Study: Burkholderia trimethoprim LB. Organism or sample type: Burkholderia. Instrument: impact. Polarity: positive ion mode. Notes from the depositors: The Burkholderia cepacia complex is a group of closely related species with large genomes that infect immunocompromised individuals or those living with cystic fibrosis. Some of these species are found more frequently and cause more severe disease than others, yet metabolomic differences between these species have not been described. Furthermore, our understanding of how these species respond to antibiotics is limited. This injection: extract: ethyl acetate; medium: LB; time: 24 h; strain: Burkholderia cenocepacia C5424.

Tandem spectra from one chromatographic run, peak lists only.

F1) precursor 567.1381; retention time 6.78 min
(123.0662, 518) (243.9677, 4121) (244.9718, 722) (258.9915, 761) (261.9785, 629) (277.0017, 6421) (278.0050, 790) (278.9979, 575) (291.1449, 10000) (292.1476, 1467) (567.1399, 4001)

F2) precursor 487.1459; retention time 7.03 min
(393.1367, 1487) (394.1422, 391) (409.1335, 196) (411.0935, 450) (425.1100, 215) (426.1174, 373) (429.1050, 490) (441.1036, 331) (442.0760, 266) (453.1043, 463) (454.1136, 281) (457.0988, 3979) (458.1021, 984) (459.0995, 285) (471.1137, 1260) (472.1219, 1552) (473.1259, 409) (487.1456, 10000)

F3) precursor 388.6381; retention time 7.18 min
(123.0670, 822) (291.1460, 2882) (327.0011, 1308) (342.0248, 10000) (343.0288, 2044) (370.0180, 1962) (373.0066, 2033)

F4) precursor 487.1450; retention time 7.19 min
(393.1376, 1682) (394.1413, 434) (409.1323, 298) (411.0941, 647) (425.1112, 249) (426.1168, 431) (429.1046, 624) (441.1042, 310) (442.0769, 304) (443.1200, 343) (453.1056, 550) (454.1096, 253) (457.0997, 5020) (458.1028, 1247) (459.0989, 370) (471.1153, 1542) (472.1220, 2018) (473.1252, 524) (487.1465, 10000)

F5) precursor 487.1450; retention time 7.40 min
(320.0743, 123) (393.1381, 962) (394.1405, 168) (411.0947, 754) (412.0992, 209) (425.1092, 140) (426.1173, 300) (429.1032, 402) (439.1437, 903) (440.1470, 297) (441.1081, 245) (442.0783, 118) (443.1191, 264) (453.1062, 434) (454.1102, 176) (457.0995, 2739) (458.1044, 784) (459.0977, 206) (471.1160, 1220) (472.1205, 569) (473.1177, 164) (487.1465, 10000)

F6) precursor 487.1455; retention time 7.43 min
(393.1385, 1630) (411.0946, 1106) (426.1207, 453) (429.1072, 674) (439.1435, 1080) (440.1457, 245) (443.1199, 422) (453.1061, 566) (457.1002, 3594) (458.1028, 626) (459.0953, 320) (471.1161, 1613) (472.1207, 910) (487.1467, 10000)

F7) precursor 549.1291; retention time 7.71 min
(134.0262, 389) (181.0857, 1344) (199.0237, 2241) (211.9948, 1002) (227.0181, 2019) (245.9802, 508) (261.0064, 2832) (291.1443, 7734) (292.1482, 541) (363.0403, 797) (455.1379, 3093) (456.1391, 681) (474.1383, 880) (549.1279, 10000)

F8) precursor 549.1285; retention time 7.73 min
(181.0851, 880) (199.0229, 1148) (211.9951, 643) (227.0186, 1105) (261.0064, 1981) (291.1449, 4841) (363.0393, 698) (455.1378, 3689) (456.1381, 1006) (469.0981, 450) (473.1280, 408) (474.1383, 588) (549.1279, 10000)

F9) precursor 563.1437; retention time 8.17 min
(181.0850, 8604) (182.0886, 605) (232.0962, 1389) (300.0283, 1506) (332.9920, 403) (348.0158, 361) (363.0395, 7646) (364.0423, 1515) (365.0361, 749) (531.1178, 1099) (563.1443, 10000)

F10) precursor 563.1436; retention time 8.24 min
(181.0851, 9253) (182.0885, 963) (232.0958, 1643) (300.0285, 1871) (332.9924, 509) (363.0395, 10000) (364.0420, 1926) (365.0365, 1094) (531.1183, 1399) (532.1221, 420) (533.1048, 439) (563.1445, 9155)

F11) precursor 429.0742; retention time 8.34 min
(169.0754, 10000) (170.0790, 1353) (171.0295, 639) (199.0235, 3716) (200.0257, 439) (211.9951, 2321) (213.0012, 495) (214.0091, 412) (227.0184, 2625) (245.9825, 1577) (261.0067, 5229) (262.0089, 585) (429.0751, 2551)

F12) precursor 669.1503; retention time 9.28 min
(181.0858, 4153) (182.0890, 323) (232.0968, 866) (420.0500, 593) (421.0508, 213) (473.0754, 196) (483.0613, 1772) (484.0639, 487) (485.0602, 234) (547.1622, 246) (579.1382, 253) (611.1100, 474) (625.1238, 184) (626.1323, 292) (641.1566, 1649) (642.1577, 731) (643.1569, 406) (651.1412, 352) (669.1503, 10000)

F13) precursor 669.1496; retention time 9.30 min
(181.0856, 3787) (182.0886, 361) (232.0967, 862) (420.0511, 602) (421.0535, 188) (468.0396, 185) (473.0771, 213) (483.0621, 1548) (484.0666, 402) (485.0594, 220) (547.1638, 259) (579.1385, 204) (611.1093, 376) (626.1324, 253) (641.1568, 1853) (642.1615, 657) (643.1584, 261) (651.1415, 378) (669.1512, 10000)

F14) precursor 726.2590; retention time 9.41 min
(70.0646, 1292) (229.1545, 10000) (230.1576, 1404) (323.0519, 3008) (324.0562, 540) (351.0468, 481) (726.2655, 704)

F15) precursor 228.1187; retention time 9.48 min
(140.0391, 3269) (158.0469, 2852) (208.1073, 7974) (217.1130, 10000)

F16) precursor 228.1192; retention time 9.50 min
(140.0378, 3777) (158.0496, 3728) (208.1085, 5117) (217.1128, 10000)

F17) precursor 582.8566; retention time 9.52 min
(376.2581, 698) (395.2324, 10000) (395.7339, 4819) (396.2363, 1398) (404.2385, 4294) (404.7406, 1976) (405.2412, 630) (582.8580, 5967)

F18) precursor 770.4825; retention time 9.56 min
(376.2596, 2456) (377.2626, 668) (393.2852, 1241) (394.2880, 427) (395.2325, 1627) (395.7351, 832) (398.2409, 10000) (399.2440, 1836) (404.2382, 660) (582.8586, 871) (583.3602, 659)

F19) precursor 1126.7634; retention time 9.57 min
(376.2591, 10000) (377.2622, 2139) (751.5114, 2039) (752.5150, 908)

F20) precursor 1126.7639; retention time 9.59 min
(376.2591, 10000) (377.2625, 2045) (751.5103, 2087) (752.5135, 920)

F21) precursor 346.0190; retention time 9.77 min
(315.9726, 847) (330.9959, 7852) (331.9997, 1337) (332.9937, 665) (346.0190, 10000)

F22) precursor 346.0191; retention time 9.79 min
(315.9721, 715) (330.9959, 8486) (331.9990, 1285) (332.9936, 609) (346.0192, 10000)

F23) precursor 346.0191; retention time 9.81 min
(315.9726, 773) (330.9960, 8608) (331.9985, 1472) (332.9937, 647) (346.0192, 10000)

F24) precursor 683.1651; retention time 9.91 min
(181.0848, 10000) (182.0880, 959) (232.0960, 2097) (420.0491, 1562) (483.0599, 4099) (484.0627, 988) (485.0595, 494) (651.1394, 786) (652.1434, 406) (683.1648, 8472)

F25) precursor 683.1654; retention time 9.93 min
(181.0850, 10000) (182.0886, 1060) (232.0961, 2053) (420.0497, 1555) (483.0596, 4048) (484.0627, 980) (485.0585, 528) (651.1381, 803) (683.1648, 8613)

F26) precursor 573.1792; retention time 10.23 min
(83.0486, 529) (91.0534, 3208) (119.0844, 10000) (120.0881, 1052) (163.0137, 509) (377.0528, 1259) (455.1002, 663) (495.1295, 729) (573.1768, 3730)

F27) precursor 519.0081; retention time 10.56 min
(199.0234, 3196) (211.9953, 1379) (227.0195, 1967) (245.9825, 898) (261.0064, 10000) (262.0104, 925) (263.0024, 925) (409.9776, 1122) (424.9972, 553) (471.0052, 1134)

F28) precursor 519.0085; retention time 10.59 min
(199.0235, 2605) (211.9955, 1125) (213.0032, 508) (227.0186, 2025) (245.9834, 1073) (261.0064, 10000) (262.0083, 1132) (263.0030, 967) (409.9779, 930) (471.0045, 1098)

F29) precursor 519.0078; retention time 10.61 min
(199.0240, 3142) (211.9955, 1082) (227.0186, 2002) (245.9827, 1125) (261.0067, 10000) (262.0098, 1249) (263.0032, 951) (409.9756, 982) (452.9955, 460) (471.0061, 1079)

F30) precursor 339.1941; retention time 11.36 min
(95.0853, 5269) (120.0799, 3865) (155.1421, 5073) (166.0860, 5200) (210.1160, 5103) (228.1268, 10000) (314.1783, 3733)

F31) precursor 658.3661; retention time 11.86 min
(70.0283, 3469) (121.0643, 3342) (138.0907, 4175) (139.0501, 3228) (139.0938, 521) (207.1123, 10000) (208.1157, 1124) (276.1329, 1936) (330.2415, 536) (348.2547, 457) (388.2477, 552) (406.2584, 530) (452.2641, 5376) (453.2675, 1425) (521.2877, 625) (658.3701, 676)

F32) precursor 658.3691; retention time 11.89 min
(70.0283, 3977) (109.1007, 479) (121.0644, 3145) (138.0908, 3853) (139.0501, 2632) (207.1123, 10000) (208.1146, 1179) (276.1328, 1410) (330.2416, 502) (406.2575, 525) (452.2647, 4519) (453.2694, 1305) (521.2861, 818) (658.3674, 822)

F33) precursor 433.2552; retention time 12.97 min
(85.0643, 214) (197.0803, 1053) (433.2554, 10000)

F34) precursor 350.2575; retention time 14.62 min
(112.0282, 1481) (112.9919, 817) (131.0007, 3789) (223.0476, 952) (231.1423, 906) (295.1946, 3091) (313.2038, 1876) (331.2149, 1332) (350.2565, 10000)

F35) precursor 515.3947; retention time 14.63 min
(85.1012, 455) (95.0845, 900) (112.0276, 2954) (131.0015, 1791) (223.0486, 2612) (231.1423, 4368) (295.1935, 2053) (313.2052, 1348) (313.2708, 497) (331.2156, 991) (350.2567, 10000) (350.7587, 3970) (351.2587, 1208) (387.2407, 1630) (515.3956, 4426)

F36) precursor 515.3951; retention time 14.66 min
(85.1009, 471) (95.0859, 470) (112.0275, 2615) (131.0014, 1809) (223.0480, 2490) (231.1423, 4338) (240.1482, 480) (295.1938, 2311) (313.2051, 1226) (313.2725, 484) (331.2165, 583) (350.2568, 10000) (350.7586, 4126) (351.2603, 1151) (387.2400, 1671) (515.3946, 3494)

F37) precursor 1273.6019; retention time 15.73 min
(581.2427, 1407) (582.2454, 401) (637.3048, 10000) (638.3086, 3357) (639.3111, 622) (1273.6019, 3630)

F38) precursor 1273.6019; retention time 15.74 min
(581.2422, 1405) (637.3047, 10000) (638.3081, 3423) (639.3117, 635) (1273.6018, 3772)

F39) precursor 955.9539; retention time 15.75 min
(581.2426, 3271) (582.2470, 1005) (637.3048, 10000) (638.3084, 3748) (639.3123, 735)

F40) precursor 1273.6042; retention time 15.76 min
(581.2426, 1520) (582.2474, 446) (637.3054, 10000) (638.3089, 3350) (639.3123, 570) (1273.6021, 3513)

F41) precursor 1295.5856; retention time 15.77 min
(637.3036, 829) (638.3069, 486) (659.2870, 10000) (660.2910, 3787) (661.2922, 566) (974.9309, 422) (977.4359, 1594) (977.9373, 1715) (978.4381, 883) (978.9394, 421) (1292.5767, 509) (1293.0763, 1006) (1293.5900, 1311) (1295.5846, 5562)

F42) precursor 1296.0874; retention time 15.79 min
(659.2868, 10000) (660.2898, 3582) (661.2960, 627) (977.4348, 2312) (977.9362, 2350) (978.4367, 1461) (978.9388, 629) (1296.0824, 4246)

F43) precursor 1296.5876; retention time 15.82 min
(659.2872, 10000) (660.2910, 3562) (661.2942, 541) (977.4363, 1772) (977.9369, 1439) (978.4384, 729) (1296.5895, 5654)

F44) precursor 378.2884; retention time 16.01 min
(95.0846, 695) (99.0191, 622) (112.0276, 7549) (121.0323, 949) (131.0006, 4041) (149.0117, 904) (223.0469, 1783) (245.1588, 2405) (323.2245, 2355) (341.2355, 1302) (359.2475, 850) (378.2876, 10000)

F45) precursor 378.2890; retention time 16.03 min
(112.0274, 8403) (131.0004, 5488) (149.0116, 801) (223.0475, 1530) (245.1573, 1851) (323.2234, 1770) (341.2363, 1829) (378.2885, 10000)

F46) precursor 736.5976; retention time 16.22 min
(245.1581, 489) (378.2883, 4497) (378.7902, 2208) (379.2911, 631) (381.2964, 10000) (382.3004, 2013) (557.4415, 1976) (557.9434, 1461) (558.4452, 637)

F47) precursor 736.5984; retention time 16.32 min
(245.1579, 511) (378.2878, 3799) (378.7899, 1821) (379.2909, 497) (381.2965, 10000) (382.3004, 1760) (557.4421, 2041) (557.9435, 1740) (558.4443, 569)

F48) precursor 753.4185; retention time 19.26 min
(119.0843, 353) (753.4174, 10000)

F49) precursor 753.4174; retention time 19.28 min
(119.0848, 466) (753.4164, 10000)

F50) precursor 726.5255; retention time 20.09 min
(111.0426, 533) (119.0845, 10000) (120.0895, 795) (120.9650, 770) (129.0526, 676) (135.0790, 444) (164.0060, 847) (681.4692, 800) (726.5263, 2795)

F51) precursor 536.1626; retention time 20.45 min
(73.0455, 2284) (147.0645, 4685) (148.0651, 889) (149.0437, 3350) (167.0543, 477) (207.0310, 676) (221.0834, 1405) (223.0635, 578) (225.0422, 705) (281.0500, 10000) (282.0503, 2480) (283.0473, 1404) (299.0605, 5762) (300.0617, 1423) (301.0591, 444) (326.9654, 1543) (341.0167, 506) (344.9760, 927) (359.0282, 491) (415.0350, 846) (416.0347, 452) (503.1065, 2952) (504.1059, 1371) (505.1031, 818) (519.1371, 2092) (520.1394, 815) (521.1342, 446) (536.1653, 1600)
